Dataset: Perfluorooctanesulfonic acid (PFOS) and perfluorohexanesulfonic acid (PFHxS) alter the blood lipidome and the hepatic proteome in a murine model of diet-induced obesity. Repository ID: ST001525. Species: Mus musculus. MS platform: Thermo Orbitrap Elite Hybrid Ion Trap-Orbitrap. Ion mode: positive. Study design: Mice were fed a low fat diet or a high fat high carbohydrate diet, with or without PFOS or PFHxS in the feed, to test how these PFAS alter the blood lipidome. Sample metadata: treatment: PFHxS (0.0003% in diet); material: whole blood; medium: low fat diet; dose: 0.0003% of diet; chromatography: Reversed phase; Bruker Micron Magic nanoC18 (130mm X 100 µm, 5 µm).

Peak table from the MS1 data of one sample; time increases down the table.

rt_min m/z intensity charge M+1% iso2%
5.45 579.723 6.1e2 - - -
5.50 682.665 9.1e2 - - -
5.52 846.579 8.2e2 - - -
5.52 824.597 7.4e2 - - -
5.52 636.690 6.2e2 - - -
5.55 391.284 1.4e3 - - -
5.57 576.715 8.2e2 - - -
5.59 726.629 1.5e3 - - -
5.59 808.631 9.6e2 - - -
5.59 830.613 6.5e2 - - -
5.62 710.664 1.0e3 - - -
5.64 434.882 2.0e3 - - -
5.67 430.888 6.7e3 - - -
5.67 432.885 5.0e3 - - -
5.67 428.891 2.9e3 - - -
5.67 454.867 9.8e2 - - -
5.67 868.560 8.7e2 - - -
5.76 808.631 7.0e2 - - -
5.76 426.801 6.9e2 - - -
5.76 780.631 6.4e2 - - -
5.87 373.104 1.1e3 - - -
5.87 550.217 7.0e2 - - -
5.87 459.172 6.3e2 - - -
5.96 449.121 6.0e2 - - -
6.01 584.698 2.0e3 - - -
6.01 568.732 1.9e3 - - -
6.01 546.750 1.7e3 - - -
6.01 562.716 1.4e3 - - -
6.01 688.682 1.3e3 - - -
6.01 704.647 1.1e3 - - -
6.01 669.675 1.0e3 - - -
6.01 577.679 9.3e2 - - -
6.01 830.613 7.3e2 - - -
6.01 587.706 7.2e2 - - -
6.01 720.672 7.1e2 - - -
6.01 584.758 6.3e2 - - -
6.04 732.646 7.4e2 - - -
6.04 507.101 7.0e2 - - -
6.10 811.607 7.6e2 - - -
6.12 675.692 7.9e2 - - -
6.15 590.714 1.9e3 - - -
6.15 448.783 1.1e3 - - -
6.15 540.159 8.5e2 - - -
6.15 578.741 7.6e2 - - -
6.15 824.597 6.5e2 - - -
6.17 430.888 7.3e3 - - -
6.17 432.885 5.9e3 - - -
6.17 428.891 4.3e3 - - -
6.17 434.882 2.6e3 - - -
6.17 452.870 2.3e3 - - -
6.17 454.867 1.6e3 - - -
6.34 670.174 6.9e2 - - -
6.37 874.577 8.7e2 - - -
6.37 442.766 6.9e2 - - -
6.37 708.760 6.5e2 - - -
6.54 669.735 7.2e2 - - -
6.71 688.682 8.1e2 - - -
6.83 454.867 1.2e3 - - -
6.83 394.301 7.7e2 - - -
6.89 687.201 7.8e2 - - -
7.08 844.795 6.1e2 - - -
7.13 443.141 7.3e2 - - -
7.15 580.124 6.1e2 - - -
7.20 393.298 4.6e3 1 19 -
7.20 371.316 1.4e3 - - -
7.30 452.870 1.7e3 - - -
7.30 454.867 1.6e3 - - -
7.30 419.316 6.7e2 - - -
7.34 418.033 7.3e2 - - -
7.34 850.750 6.8e2 - - -
7.38 685.203 2.5e3 1 67 29
7.38 414.270 1.5e3 - - -
7.38 758.222 1.4e3 - - -
7.38 418.995 1.1e3 - - -
7.38 616.140 8.3e2 - - -
7.38 550.217 7.8e2 - - -
7.38 614.180 6.4e2 - - -
7.38 433.889 6.2e2 - - -
7.44 425.287 1.2e3 - - -
7.44 596.132 9.4e2 - - -
7.44 475.003 8.6e2 - - -
7.44 449.121 6.8e2 - - -
7.44 607.210 6.6e2 - - -
7.49 527.804 6.5e2 - - -
7.51 356.073 2.5e3 - - -
7.51 582.103 6.2e2 - - -
7.54 369.122 7.6e2 - - -
7.56 759.222 7.3e2 - - -
7.56 743.194 6.2e2 - - -
7.59 760.220 6.4e2 - - -
7.61 670.174 6.6e2 - - -
7.75 430.888 6.0e3 - - -
7.75 350.987 7.2e2 - - -
7.75 544.118 6.1e2 - - -
7.77 434.882 2.1e3 - - -
7.77 450.873 7.8e2 - - -
7.82 391.284 1.3e3 - - -
7.87 374.102 6.8e2 - - -
7.97 968.797 7.2e2 - - -
8.04 450.873 8.2e2 - - -
8.30 428.891 2.9e3 - - -
8.30 584.697 6.1e2 - - -
8.32 430.888 5.7e3 1 9 80
8.32 452.870 1.9e3 - - -
8.32 434.882 1.8e3 - - -
8.32 454.867 1.5e3 - - -
8.32 714.776 8.9e2 - - -
8.32 419.316 6.5e2 - - -
8.41 923.756 6.7e2 - - -
8.46 527.804 7.5e2 - - -
8.48 550.217 6.3e2 - - -
8.51 507.101 7.5e2 - - -
8.54 572.784 6.9e2 - - -
8.59 469.329 7.0e2 - - -
8.66 670.174 6.5e2 - - -
8.69 350.987 6.5e2 - - -
8.69 708.759 6.2e2 - - -
8.71 760.762 6.0e2 - - -
8.74 395.062 6.5e2 - - -
8.78 430.888 6.8e3 - - -
8.78 432.885 5.5e3 - - -
8.78 452.870 2.5e3 - - -
8.78 434.882 2.4e3 - - -
8.78 454.867 1.9e3 - - -
8.78 450.873 1.3e3 - - -
8.78 624.236 6.6e2 - - -
8.78 540.159 6.4e2 - - -
8.80 375.095 7.4e2 - - -
8.83 715.781 7.0e2 - - -
8.85 929.712 7.6e2 - - -
8.85 872.758 6.5e2 - - -
8.94 851.756 6.6e2 - - -
8.94 657.762 6.6e2 - - -
8.96 418.033 7.5e2 - - -
9.02 902.754 6.6e2 - - -
9.02 618.774 6.0e2 - - -
9.04 793.797 1.2e3 - - -
9.04 760.822 8.2e2 - - -
9.08 742.800 9.8e2 - - -
9.08 923.756 8.3e2 - - -
9.08 760.761 7.0e2 - - -
9.11 624.237 7.8e2 - - -
9.11 703.807 6.8e2 - - -
9.13 630.804 6.6e2 - - -
9.13 708.759 6.1e2 - - -
9.17 365.105 3.2e3 - - -
9.17 452.881 1.9e3 - - -
9.17 651.806 1.0e3 - - -
9.17 838.778 9.2e2 - - -
9.17 799.754 8.6e2 - - -
9.17 436.870 8.4e2 - - -
9.17 1065.748 7.8e2 - - -
9.17 658.827 6.2e2 - - -
9.17 766.779 6.0e2 - - -
9.19 428.891 3.5e3 - - -
9.19 454.867 2.1e3 - - -
9.19 452.870 2.1e3 - - -
9.19 450.873 1.3e3 - - -
9.19 929.773 1.2e3 - - -
9.19 787.780 1.0e3 - - -
9.19 702.803 9.9e2 - - -
9.19 456.864 8.8e2 - - -
9.19 540.159 6.9e2 - - -
9.21 578.801 7.7e2 - - -
9.21 975.757 6.7e2 - - -
9.24 663.779 8.7e2 1 63 -
9.24 793.737 7.1e2 - - -
9.26 572.845 1.3e3 - - -
9.26 844.795 1.1e3 - - -
9.26 974.813 9.4e2 - - -
9.29 708.820 1.5e3 - - -
9.29 521.848 1.1e3 - - -
9.29 606.825 7.4e2 - - -
9.29 987.732 6.7e2 - - -
9.31 968.796 1.4e3 - - -
9.31 974.753 7.9e2 - - -
9.31 600.869 6.9e2 - - -
9.31 748.757 6.4e2 - - -
9.36 1059.791 8.5e2 - - -
9.36 1032.772 6.9e2 - - -
9.39 709.825 8.6e2 - - -
9.39 872.759 6.7e2 - - -
9.44 657.822 1.3e3 - - -
9.44 588.856 7.1e2 - - -
9.46 651.866 1.2e3 - - -
9.46 980.771 9.8e2 1 97 -
9.46 794.802 8.1e2 - - -
9.46 1110.789 7.7e2 - - -
9.49 781.824 1.1e3 - - -
9.49 872.818 8.9e2 - - -
9.49 845.799 8.4e2 - - -
9.49 1059.731 7.1e2 - - -
9.49 890.780 6.8e2 - - -
9.51 566.828 1.2e3 - - -
9.51 736.843 7.8e2 - - -
9.53 787.841 1.5e3 - - -
9.53 838.838 1.5e3 - - -
9.53 923.816 1.2e3 - - -
9.53 917.799 7.8e2 - - -
9.53 1008.734 7.0e2 - - -
